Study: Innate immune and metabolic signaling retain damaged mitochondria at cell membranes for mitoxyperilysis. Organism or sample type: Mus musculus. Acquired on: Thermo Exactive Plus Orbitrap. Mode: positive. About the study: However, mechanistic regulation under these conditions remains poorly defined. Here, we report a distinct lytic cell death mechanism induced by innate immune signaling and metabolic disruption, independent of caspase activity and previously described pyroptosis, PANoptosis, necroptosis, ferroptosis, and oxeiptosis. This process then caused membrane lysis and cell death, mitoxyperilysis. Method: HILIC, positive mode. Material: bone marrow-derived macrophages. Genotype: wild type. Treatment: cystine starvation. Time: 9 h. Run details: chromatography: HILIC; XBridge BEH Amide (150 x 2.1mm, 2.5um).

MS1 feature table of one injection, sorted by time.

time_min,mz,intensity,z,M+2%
6.09,165.1132,3.1e5,-,-
6.09,135.1166,2.2e5,-,-
6.09,485.3572,2.2e5,-,-
6.13,125.0820,2.8e6,-,-
6.13,384.7707,1.7e6,2,-
6.13,176.1054,1.5e6,-,-
6.13,121.0634,8.6e5,-,-
6.13,97.0759,8.1e5,-,-
6.13,137.0820,6.6e5,-,-
6.13,124.0503,6.1e5,-,-
6.13,168.0958,5.9e5,-,-
6.13,166.1084,4.9e5,-,-
6.13,190.1084,3.7e5,-,-
6.13,257.1842,3.6e5,-,-
6.13,124.0521,2.9e5,-,-
6.13,148.0867,2.5e5,-,-
6.13,263.2361,2.2e5,-,-
6.17,124.0763,1.6e6,-,-
6.17,145.1221,1.1e6,-,-
6.17,126.0659,9.9e5,-,-
6.17,149.0945,6.8e5,-,-
6.17,96.0680,6.5e5,-,-
6.17,112.0629,5.2e5,-,-
6.17,126.0933,4.4e5,-,-
6.17,124.1232,4.3e5,-,-
6.17,256.8497,4.2e5,-,-
6.17,97.0633,3.3e5,-,-
6.17,270.2500,2.9e5,-,-
6.17,123.1147,2.8e5,-,-
6.17,82.0418,2.8e5,-,-
6.17,82.0719,2.6e5,-,-
6.17,109.0759,2.3e5,-,-
6.21,140.0772,2.5e5,-,-
6.28,124.0510,8.2e5,-,-
6.28,124.1232,3.6e5,-,-
6.32,201.1594,1.0e6,1,-
6.32,99.0789,9.9e5,-,-
6.32,111.0664,3.4e5,-,-
6.32,84.0443,3.0e5,-,-
6.32,85.0646,2.3e5,-,-
